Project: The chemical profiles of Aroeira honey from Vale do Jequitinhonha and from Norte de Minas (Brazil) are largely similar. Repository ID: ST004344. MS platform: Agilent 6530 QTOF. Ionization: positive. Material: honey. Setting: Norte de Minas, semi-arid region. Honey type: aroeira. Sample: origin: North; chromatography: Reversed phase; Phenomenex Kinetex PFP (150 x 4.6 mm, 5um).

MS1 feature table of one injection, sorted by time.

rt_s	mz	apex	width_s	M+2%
561	123.044	2.4e3	5	-
561	623.045	2.3e3	3	-
561	439.159	1.9e3	3	-
561	108.055	1.8e3	5	-
561	177.993	1.7e3	4	-
561	250.026	1.6e3	3	-
561	825.069	1.6e3	3	-
561	430.147	1.5e3	4	-
561	316.975	1.4e3	4	-
561	156.080	1.2e3	6	-
561	240.986	1.1e3	3	-
561	367.071	1.1e3	5	-
561	547.199	1.1e3	6	-
562	421.021	4.6e3	4	-
562	153.029	3.6e3	4	-
562	427.038	3.2e3	3	-
562	351.132	3.0e3	5	-
562	275.995	2.4e3	5	-
562	175.006	2.2e3	4	-
562	163.978	1.7e3	5	-
562	303.102	1.5e3	6	-
562	300.996	1.4e3	6	-
562	201.123	1.4e3	3	-
562	260.022	1.3e3	6	-
562	171.092	1.1e3	3	-
562	603.049	1.1e3	3	-
562	111.091	1.1e3	6	-
562	107.049	5.1e3	5	-
562	147.983	2.3e3	5	-
562	244.046	2.2e3	7	-
562	315.156	2.0e3	9	-
562	118.915	1.8e3	5	-
562	395.075	1.8e3	4	-
562	172.061	1.7e3	7	-
562	105.044	1.5e3	8	-
562	164.984	1.5e3	5	-
562	358.153	1.3e3	5	-
562	483.149	1.3e3	4	-
562	346.090	1.2e3	7	-
562	149.098	1.1e3	5	-
